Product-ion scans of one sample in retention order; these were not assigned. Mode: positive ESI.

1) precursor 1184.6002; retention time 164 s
> 119.0859 3
> 397.1998 5
> 411.1806 3
> 531.2727 100
> 548.2980 9
> 637.3034 16
> 654.3301 5
> 1184.5957 46

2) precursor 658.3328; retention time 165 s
> 528.1854 5
> 529.1900 5
> 583.2413 2
> 584.2457 12
> 585.2498 23
> 598.2822 2
> 637.2950 3
> 638.3006 6
> 639.3043 4
> 640.3096 6
> 641.3137 100
> 658.3380 28

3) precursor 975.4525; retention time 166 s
> 337.2596 5
> 581.2452 28
> 582.2471 12
> 637.3058 100
> 638.2648 5
> 638.3080 41
> 639.3103 22
> 645.3146 6
> 654.3322 21
> 659.2838 99
> 660.2853 40
> 661.2916 5
> 966.9494 9
> 975.4604 93

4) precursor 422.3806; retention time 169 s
> 89.0616 8
> 133.0845 9
> 151.0956 22
> 257.2475 3
> 319.2826 100
> 387.3029 5
> 387.3364 7
> 405.2818 4
> 405.3565 26
> 422.3786 28

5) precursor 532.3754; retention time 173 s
> 119.0862 100
> 120.0889 42
> 133.0652 17
> 134.0691 7
> 263.1277 14
> 264.1296 12
> 307.1169 6
> 308.1199 6
> 383.3306 4
> 397.2022 8
> 398.2026 18
> 412.1823 13
> 473.2984 11
> 532.3745 21

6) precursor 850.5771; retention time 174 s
> 107.0734 2
> 119.0865 7
> 184.0734 5
> 263.1246 3
> 303.2908 7
> 320.3152 7
> 397.2010 10
> 411.1755 3
> 531.2704 100
> 548.2911 5
> 548.3281 3
> 569.2274 12
> 667.5018 4
> 832.5284 7

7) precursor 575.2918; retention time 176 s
> 223.0498 3
> 271.2054 8
> 279.1171 7
> 321.0297 6
> 335.1787 14
> 377.0906 23
> 433.1522 100
> 451.1732 2
> 507.2386 2
> 531.2861 3
> 575.2921 14

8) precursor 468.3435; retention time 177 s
> 62.0630 2
> 75.0455 1
> 98.9841 1
> 155.0123 1
> 173.0266 1
> 283.1747 2
> 327.3256 3
> 405.3742 1
> 407.2882 2
> 425.2987 19
> 425.4394 1
> 450.3303 15
> 451.3617 1
> 468.3409 100

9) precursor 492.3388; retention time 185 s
> 102.1284 16
> 251.0495 21
> 283.3082 3
> 307.1061 32
> 320.3357 6
> 338.3446 19
> 362.0138 4
> 363.1717 53
> 397.0955 4
> 419.2355 25
> 419.2621 5
> 474.3389 8
> 475.2974 78
> 492.3387 100

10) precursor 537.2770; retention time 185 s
> 141.0917 1
> 214.9495 3
> 269.1339 10
> 281.0496 4
> 282.0497 7
> 355.0464 4
> 372.9240 2
> 403.2110 27
> 415.0288 4
> 416.0304 3
> 417.1598 14
> 477.1818 8
> 507.2567 4
> 537.2820 100

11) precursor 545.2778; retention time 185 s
> 165.0293 4
> 183.0417 20
> 229.0027 31
> 361.0931 2
> 379.1068 10
> 425.2563 7
> 435.1689 100
> 485.2795 8
> 545.2754 50

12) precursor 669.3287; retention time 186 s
> 59.0618 2
> 181.0224 3
> 245.0944 4
> 279.0991 2
> 283.1089 5
> 313.1167 10
> 369.1771 5
> 369.1954 6
> 557.1826 13
> 596.2646 5
> 609.1973 1
> 613.2708 28
> 613.3020 6
> 669.3307 100

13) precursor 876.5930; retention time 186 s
> 184.0728 9
> 531.2747 2
> 662.4393 6
> 693.4580 2
> 740.4843 5
> 758.4967 1
> 803.4443 2
> 817.4879 2
> 822.5571 2
> 840.5690 10
> 858.5806 28
> 859.5017 2
> 859.6445 1
> 876.5900 100

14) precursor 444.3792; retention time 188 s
> 59.0629 15
> 309.2136 8
> 310.2141 13
> 323.2261 26
> 324.2294 100
> 328.2226 4
> 341.2370 15
> 342.2397 44
> 359.2408 4
> 384.2503 27
> 384.3018 4
> 402.2671 12
> 427.3090 3
> 444.3782 31

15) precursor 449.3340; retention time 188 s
> 59.0635 59
> 235.0574 4
> 367.2804 25
> 368.3202 6
> 389.1653 6
> 389.2516 100
> 407.2645 40
> 414.2917 4
> 423.2811 10
> 431.3884 8
> 431.4046 17
> 449.3321 83

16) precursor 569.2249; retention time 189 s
> 185.0975 1
> 225.0703 4
> 357.1826 6
> 363.2174 2
> 389.2603 4
> 405.2309 10
> 417.7431 2
> 423.2750 6
> 427.2553 2
> 449.2610 7
> 478.3244 5
> 509.2617 3
> 567.4152 1
> 569.2279 100

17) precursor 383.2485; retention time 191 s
> 323.2252 100
> 324.2302 2
> 341.2360 42
> 359.2468 4
> 383.2526 30

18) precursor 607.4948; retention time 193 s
> 219.1749 5
> 323.2281 100
> 341.2368 59
> 391.1944 6
> 427.1979 2
> 435.2546 2
> 478.3213 3
> 479.3269 5
> 487.3021 3
> 590.2983 3
> 607.4958 96

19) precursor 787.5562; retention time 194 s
> 309.2089 18
> 327.2199 9
> 383.2472 9
> 401.2555 6
> 443.2671 100
> 461.2763 5
> 635.4934 10
> 653.4988 11
> 667.5161 27
> 727.5372 42
> 787.5571 84

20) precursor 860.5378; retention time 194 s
> 184.0708 4
> 545.2322 1
> 677.4749 10
> 779.4742 2
> 800.5966 1
> 801.4645 16
> 824.5373 3
> 824.5588 1
> 828.5225 1
> 828.5571 1
> 842.4919 2
> 842.5362 2
> 842.5892 10
> 860.5356 100

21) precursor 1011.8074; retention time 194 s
> 309.2104 3
> 327.2195 2
> 635.4863 3
> 653.5092 3
> 667.5159 87
> 685.5259 4
> 727.5361 12
> 951.7873 4
> 1011.8070 100

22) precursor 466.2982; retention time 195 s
> 149.0212 5
> 175.0921 6
> 253.2556 10
> 384.2784 6
> 393.0706 5
> 405.2373 6
> 406.2321 32
> 425.1303 5
> 431.2637 98
> 448.3179 5
> 449.2703 35
> 449.2958 5
> 449.3885 11
> 466.3031 100

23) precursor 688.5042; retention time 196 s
> 133.0660 17
> 177.0894 100
> 184.0736 25
> 327.2887 9
> 503.2981 11
> 615.2672 40
> 628.3297 26
> 635.4766 22
> 652.3812 10
> 653.4636 13
> 670.3362 10
> 670.4276 10
> 671.2866 10
> 671.3461 80

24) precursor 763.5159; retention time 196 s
> 309.2094 11
> 327.2160 5
> 383.2502 4
> 401.2540 10
> 419.2224 5
> 475.2916 1
> 478.8089 2
> 635.4887 10
> 653.4992 16
> 653.5373 2
> 667.5324 4
> 703.4854 3
> 727.5348 21
> 763.5107 100

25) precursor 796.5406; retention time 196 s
> 184.0722 17
> 452.3013 1
> 646.3949 1
> 736.4473 1
> 736.5090 1
> 736.5250 3
> 760.5043 4
> 778.5313 41
> 779.4261 2
> 796.5410 100

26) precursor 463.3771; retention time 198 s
> 151.0008 4
> 177.0933 5
> 179.0722 4
> 307.2513 10
> 341.0087 5
> 342.0140 9
> 403.3354 17
> 403.3611 7
> 427.2933 6
> 427.3488 6
> 430.0804 13
> 445.3652 68
> 446.1015 10
> 463.3746 100

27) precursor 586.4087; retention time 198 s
> 119.0872 18
> 135.0816 7
> 147.1194 2
> 273.2609 4
> 289.2544 8
> 302.3069 30
> 385.3563 2
> 411.3096 4
> 435.3097 2
> 466.2353 10
> 484.2517 4
> 488.2004 2
> 569.3787 100
> 586.4036 40

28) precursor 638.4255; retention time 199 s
> 59.0632 18
> 184.0751 1
> 337.0238 1
> 338.0363 1
> 500.2343 1
> 526.1763 1
> 578.3057 1
> 582.2414 2
> 621.3060 3
> 621.3190 1
> 621.4224 1
> 638.4247 100

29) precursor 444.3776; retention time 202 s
> 59.0636 63
> 88.1161 2
> 310.2157 14
> 315.1826 11
> 323.2221 6
> 324.2291 42
> 341.2308 4
> 342.2256 4
> 342.2484 18
> 384.2456 9
> 427.3057 26
> 427.3371 3
> 427.3780 11
> 444.3786 100

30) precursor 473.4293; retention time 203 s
> 59.0629 14
> 88.0815 3
> 88.1138 100
> 353.2367 19
> 413.2657 58
> 413.3110 4
> 414.2699 4
> 438.3223 8

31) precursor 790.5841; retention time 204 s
> 177.0920 19
> 184.0732 74
> 591.3310 4
> 772.5470 100
> 787.9952 4

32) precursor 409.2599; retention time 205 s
> 71.0869 3
> 113.1359 4
> 121.0297 6
> 149.0237 100
> 150.0271 56
> 167.0354 18
> 168.0374 6
> 279.1587 7
> 280.1614 8
> 280.1712 3
> 349.2341 12
> 367.2523 6
> 392.2851 87
> 409.2562 21

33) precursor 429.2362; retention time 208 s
> 59.0651 2
> 88.1122 8
> 125.0047 1
> 165.0955 3
> 184.0717 7
> 307.0025 1
> 309.1564 2
> 327.0685 3
> 369.2076 8
> 383.3343 12
> 429.2401 100

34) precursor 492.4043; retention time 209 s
> 102.1275 100
> 251.0469 9
> 307.1097 10
> 325.2162 2
> 363.1709 33
> 411.3064 3
> 419.2326 13
> 475.2987 41
> 492.4026 35

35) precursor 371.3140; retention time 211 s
> 59.0648 34
> 71.0864 19
> 88.1139 60
> 101.0605 19
> 111.0434 26
> 129.0543 100
> 147.0671 28
> 241.1817 12
> 268.2639 48
> 309.0645 10
> 312.2975 74
> 354.3448 40
> 354.3858 16
> 355.0676 35

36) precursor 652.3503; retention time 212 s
> 88.1132 21
> 261.1136 3
> 652.3529 100

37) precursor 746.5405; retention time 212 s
> 133.0655 1
> 177.0923 15
> 184.0724 7
> 339.3304 1
> 356.2973 2
> 356.3445 1
> 413.2672 7
> 547.3036 4
> 563.4312 1
> 687.4196 1
> 728.5182 24
> 729.3146 2
> 746.5377 100

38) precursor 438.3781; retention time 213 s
> 89.0608 8
> 133.0874 19
> 149.0263 8
> 155.0297 7
> 173.0435 10
> 184.0751 8
> 239.1493 98
> 378.0212 8
> 397.2944 43
> 415.3115 14
> 420.3537 6
> 421.3342 15
> 421.3500 45
> 438.3761 100

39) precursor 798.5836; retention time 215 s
> 113.1337 2
> 149.0234 19
> 167.0342 6
> 184.0740 10
> 261.1482 4
> 279.1595 8
> 391.2838 100
> 408.3108 4
> 780.5510 49

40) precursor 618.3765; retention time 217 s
> 88.1129 22
> 119.0847 1
> 149.0222 4
> 228.1933 10
> 228.2596 2
> 228.2884 1
> 310.3111 5
> 391.2711 6
> 391.3130 3
> 618.3746 100

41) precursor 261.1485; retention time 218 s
> 54.9871 11
> 98.9757 100
> 99.9814 30
> 140.0025 26
> 141.0046 26
> 141.0123 6
> 158.9961 45
> 159.0254 22
> 159.0359 9
> 159.9998 34
> 177.0110 5
> 177.0472 7
> 178.0123 10
> 226.1821 11

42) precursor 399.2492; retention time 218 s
> 57.0732 7
> 88.1152 8
> 101.0989 12
> 102.1283 10
> 173.0972 6
> 190.9450 10
> 199.0726 36
> 239.2368 8
> 256.9762 7
> 299.1606 43
> 338.9710 21
> 381.3141 20
> 382.3610 16
> 399.2446 100

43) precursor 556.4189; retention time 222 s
> 133.0648 4
> 133.0849 3
> 177.0906 54
> 224.0652 2
> 268.9942 3
> 283.0417 3
> 357.0689 7
> 371.0989 5
> 371.2134 14
> 373.1021 5
> 405.2131 3
> 496.2422 11
> 539.4255 4
> 556.4216 100

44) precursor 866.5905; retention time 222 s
> 184.0720 18
> 698.4589 2
> 830.5631 39
> 848.5773 69
> 866.5858 100

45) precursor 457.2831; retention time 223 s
> 154.0290 5
> 155.0299 5
> 173.0431 13
> 285.1700 13
> 289.0992 3
> 323.2250 68
> 337.2410 16
> 341.2346 23
> 355.2511 4
> 397.2900 100
> 401.2305 9
> 415.2801 5
> 415.3058 17
> 457.2814 69

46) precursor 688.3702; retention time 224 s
> 149.0249 12
> 253.1330 10
> 269.1219 7
> 279.1643 7
> 285.1674 23
> 391.2843 65
> 431.2117 18
> 431.2345 9
> 549.2723 24
> 551.2865 44
> 597.2262 10
> 671.3499 84
> 671.4531 8
> 688.3698 100

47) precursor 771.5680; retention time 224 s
> 184.0728 4
> 301.1398 2
> 381.2953 3
> 413.2657 100
> 753.5385 17
> 771.5755 18

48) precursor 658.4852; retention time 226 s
> 133.0643 3
> 133.0782 1
> 177.0913 25
> 268.1942 1
> 300.2186 1
> 369.3472 2
> 459.2457 2
> 459.2679 3
> 656.3856 1
> 658.4897 100

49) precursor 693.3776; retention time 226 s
> 59.0650 10
> 59.0767 1
> 109.0985 2
> 184.0810 2
> 293.2172 4
> 335.2235 2
> 369.3535 36
> 633.3007 3
> 693.3762 100

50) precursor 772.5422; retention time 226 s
> 184.0737 22
> 413.2643 7
> 414.2684 8
> 754.5356 100
> 772.5467 61

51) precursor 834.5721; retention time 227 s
> 219.1727 3
> 336.1909 3
> 470.2258 3
> 554.3562 3
> 576.2696 8
> 632.3291 10
> 660.4011 5
> 688.3929 7
> 705.4185 3
> 716.4614 3
> 761.4773 12
> 772.5168 4
> 817.5439 100
> 834.5702 34

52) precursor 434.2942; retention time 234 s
> 59.0692 2
> 149.1344 2
> 330.0217 6
> 353.3052 5
> 372.2564 8
> 374.2740 75
> 381.3145 6
> 392.2819 20
> 392.2923 3
> 399.3274 26
> 417.1534 17
> 417.1743 9
> 417.3326 23
> 434.2938 100

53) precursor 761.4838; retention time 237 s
> 163.1152 4
> 177.0900 4
> 184.0733 20
> 185.0774 3
> 217.1579 5
> 219.1745 17
> 371.2370 4
> 508.2803 5
> 632.3311 7
> 688.3835 6
> 726.4410 8
> 742.5301 2
> 743.5384 100
> 761.4847 29

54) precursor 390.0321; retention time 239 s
> 239.0628 36
> 252.0750 21
> 255.0392 21
> 263.2378 21
> 282.0525 17
> 319.2196 23
> 342.1659 24
> 355.0670 25
> 355.2837 98
> 373.1768 32
> 373.2068 25
> 373.2936 100
> 373.3068 44
> 373.3256 22

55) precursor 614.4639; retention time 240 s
> 133.0613 2
> 133.0866 2
> 177.0911 21
> 279.0962 2
> 320.1937 2
> 367.3284 2
> 369.3525 5
> 383.3319 2
> 415.2432 4
> 500.3198 3
> 579.2087 1
> 597.3888 2
> 597.4771 2
> 614.4657 100

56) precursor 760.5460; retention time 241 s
> 184.0740 24
> 742.5364 100
> 760.5455 66

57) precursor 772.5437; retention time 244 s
> 184.0739 21
> 369.3549 3
> 413.2653 2
> 712.4441 2
> 754.5370 72
> 772.5499 100

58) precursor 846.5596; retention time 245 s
> 184.0735 20
> 787.4958 3
> 828.5509 99
> 846.5563 100

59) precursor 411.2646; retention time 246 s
> 69.0716 3
> 125.1289 2
> 149.0234 6
> 150.0258 5
> 151.0286 3
> 167.0346 3
> 168.0371 2
> 175.0163 51
> 231.0768 31
> 287.1405 2
> 355.2038 45
> 393.1938 2
> 394.3169 2
> 411.2667 100

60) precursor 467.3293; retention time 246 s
> 76.0798 6
> 149.0212 14
> 167.0371 24
> 175.0176 61
> 215.0278 11
> 231.0763 67
> 355.1987 21
> 355.2155 13
> 363.0230 28
> 391.2803 29
> 411.2607 100
> 411.2748 81
> 426.3593 15

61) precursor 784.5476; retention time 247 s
> 184.0740 21
> 766.5345 100
> 784.5457 61

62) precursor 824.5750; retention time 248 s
> 184.0735 16
> 674.4402 3
> 806.5654 57
> 824.5751 100

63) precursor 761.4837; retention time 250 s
> 179.1071 5
> 219.1747 92
> 688.3979 4
> 743.5430 3
> 744.4555 10
> 761.4822 100

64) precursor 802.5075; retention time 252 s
> 59.0629 5
> 184.0735 14
> 185.0766 3
> 367.3327 2
> 369.3499 5
> 383.3374 2
> 393.2899 3
> 401.2009 2
> 619.4851 4
> 743.4822 4
> 766.5477 3
> 783.5762 3
> 784.5735 58
> 802.5150 100

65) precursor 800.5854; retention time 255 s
> 149.0241 4
> 184.0731 20
> 391.2821 10
> 392.2856 15
> 393.2890 9
> 764.5541 4
> 782.5666 100

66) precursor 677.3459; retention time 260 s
> 59.0638 9
> 369.3520 2
> 413.2592 2
> 558.1706 1
> 617.1742 10
> 677.3438 100

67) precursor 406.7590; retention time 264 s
> 86.0983 7
> 110.9774 4
> 125.0044 3
> 163.0157 10
> 295.1847 3
> 295.1999 4
> 296.1906 4
> 313.2142 4
> 317.1794 100
> 335.1933 38
> 353.2070 8
> 389.3049 3
> 397.7551 21
> 406.7629 39

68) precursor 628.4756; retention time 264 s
> 177.0888 18
> 223.0644 7
> 281.0504 7
> 355.0718 25
> 369.3487 15
> 371.1037 23
> 383.3344 7
> 429.0853 8
> 485.3372 13
> 569.3550 24
> 611.4221 26
> 611.4680 8
> 611.4996 9
> 628.4844 100

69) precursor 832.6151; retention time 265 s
> 184.0747 19
> 442.3137 3
> 756.5541 100
> 774.5591 60
> 782.5636 6
> 800.5856 4
> 804.5441 2
> 804.5768 5
> 814.5258 3
> 814.5728 13
> 814.6180 3

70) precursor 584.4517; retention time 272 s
> 133.0701 7
> 138.9869 2
> 177.0914 59
> 315.1853 6
> 371.2084 11
> 371.2275 2
> 371.2357 3
> 383.3329 8
> 437.3172 3
> 441.3204 3
> 549.4321 2
> 567.4146 5
> 567.4516 5
> 584.4473 100

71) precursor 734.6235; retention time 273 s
> 59.0627 3
> 155.0299 5
> 173.0419 5
> 184.0701 3
> 285.1636 5
> 285.1811 3
> 327.0820 8
> 360.3189 9
> 396.3936 8
> 397.2932 100
> 397.3282 3
> 397.3977 21
> 415.3006 26
> 734.6217 53

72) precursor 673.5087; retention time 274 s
> 184.0732 100
> 265.2166 6
> 336.2300 28
> 370.3531 13
> 656.3397 13

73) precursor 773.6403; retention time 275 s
> 184.0731 38
> 185.0762 6
> 376.2853 9
> 394.2953 3
> 419.3124 4
> 435.4000 7
> 436.3100 100
> 436.4108 12
> 454.3137 3
> 755.5482 7
> 771.0618 5
> 773.6472 52

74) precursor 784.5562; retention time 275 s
> 184.0735 25
> 367.3330 4
> 369.3506 9
> 383.3303 6
> 428.2518 2
> 429.2535 2
> 447.3434 3
> 766.5410 85
> 784.5555 100

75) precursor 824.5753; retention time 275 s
> 184.0739 21
> 806.5666 100
> 824.5764 63

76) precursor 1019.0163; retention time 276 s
> 343.3500 4
> 344.3508 100
> 681.6827 92
> 1019.0161 18

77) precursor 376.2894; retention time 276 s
> 130.0865 17
> 256.9640 58
> 257.9680 12
> 274.9648 24
> 295.2327 100
> 316.0007 52
> 341.3004 20
> 341.3202 81
> 359.2861 41
> 359.3302 28
> 374.2596 84

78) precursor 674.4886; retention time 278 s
> 184.0728 100
> 219.2165 2
> 267.1266 4
> 306.1035 6
> 337.1284 7
> 337.2586 43
> 338.3447 22
> 369.3463 74
> 510.2538 7
> 545.3134 11
> 606.3234 6
> 614.4442 16
> 639.4609 8
> 657.4854 3

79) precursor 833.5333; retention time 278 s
> 163.1124 2
> 217.1589 3
> 219.1747 13
> 417.1586 5
> 486.2225 4
> 498.2208 3
> 524.2747 4
> 562.3242 2
> 592.2639 20
> 648.3305 10
> 704.3905 7
> 742.4419 4
> 798.5033 4
> 833.5427 100

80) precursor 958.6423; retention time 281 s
> 335.1772 2
> 509.1843 8
> 565.2466 10
> 621.3091 100
> 958.6400 52

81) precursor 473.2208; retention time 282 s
> 147.0207 11
> 147.1174 4
> 165.0307 5
> 210.9920 3
> 229.0033 4
> 305.0347 5
> 361.0956 12
> 361.1917 5
> 417.1590 100
> 417.2551 2
> 473.2211 38

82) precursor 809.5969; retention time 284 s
> 184.0738 27
> 185.0773 3
> 621.3152 2
> 756.8911 2
> 773.5475 4
> 774.5079 3
> 778.3782 2
> 780.5563 4
> 791.5737 100
> 792.2769 2
> 792.5496 2
> 806.9869 2

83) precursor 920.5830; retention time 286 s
> 267.2079 2
> 341.3051 8
> 621.3071 6
> 623.5295 2
> 625.5170 100
> 885.5472 38
> 903.5710 2
> 920.5871 15

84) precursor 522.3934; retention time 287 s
> 104.1072 3
> 155.0091 1
> 184.0618 1
> 184.0762 1
> 309.2256 3
> 337.2680 3
> 350.3750 33
> 368.3855 13
> 368.4021 5
> 479.3341 4
> 504.3766 8
> 522.3882 100

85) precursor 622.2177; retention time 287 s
> 223.0522 17
> 224.0549 9
> 271.2048 8
> 272.2092 12
> 279.1147 15
> 280.1177 12
> 335.1774 13
> 336.1809 16
> 453.1213 17
> 454.1261 27
> 509.1841 39
> 510.1881 100
> 565.2460 14
> 566.2501 75

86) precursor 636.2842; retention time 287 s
> 223.0513 12
> 241.0682 11
> 337.1553 30
> 369.3469 3
> 377.0957 11
> 398.0533 7
> 434.1575 34
> 454.1174 42
> 510.1808 31
> 510.2166 12
> 619.2853 25
> 621.2826 34
> 621.3073 9
> 622.3168 100

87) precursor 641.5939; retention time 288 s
> 337.1827 2
> 455.1275 4
> 456.1297 4
> 510.1879 3
> 511.1900 12
> 512.1927 18
> 567.2516 6
> 568.2555 16
> 623.3130 3
> 624.3176 100

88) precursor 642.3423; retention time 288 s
> 511.1841 3
> 512.1932 9
> 513.1935 11
> 568.2581 6
> 569.2598 12
> 624.3158 7
> 625.3208 100
> 642.3425 15

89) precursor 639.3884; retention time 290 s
> 223.0521 6
> 272.2095 6
> 279.1148 7
> 280.1182 6
> 335.1777 8
> 336.1814 10
> 453.1222 8
> 454.1262 12
> 509.1841 20
> 510.1872 33
> 565.2473 10
> 566.2497 40
> 621.3096 6
> 622.3107 100

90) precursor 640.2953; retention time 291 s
> 280.1181 2
> 336.1801 3
> 337.1830 2
> 454.1245 4
> 455.1279 5
> 510.1877 12
> 511.1904 21
> 566.2498 6
> 567.2530 20
> 622.3121 6
> 623.3145 100

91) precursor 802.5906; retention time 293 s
> 184.0739 18
> 369.3520 6
> 784.5826 100
> 802.5904 45

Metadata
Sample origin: Rattus norvegicus
Study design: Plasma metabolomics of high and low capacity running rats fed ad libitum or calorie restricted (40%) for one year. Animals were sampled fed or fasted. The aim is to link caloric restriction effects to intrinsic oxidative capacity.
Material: plasma
Time: 52 weeks of diet
Treatment: ad libitum feeding
Feeding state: Fast
Method: reversed phase LC-QTOF
Genotype: high capacity runner
Title: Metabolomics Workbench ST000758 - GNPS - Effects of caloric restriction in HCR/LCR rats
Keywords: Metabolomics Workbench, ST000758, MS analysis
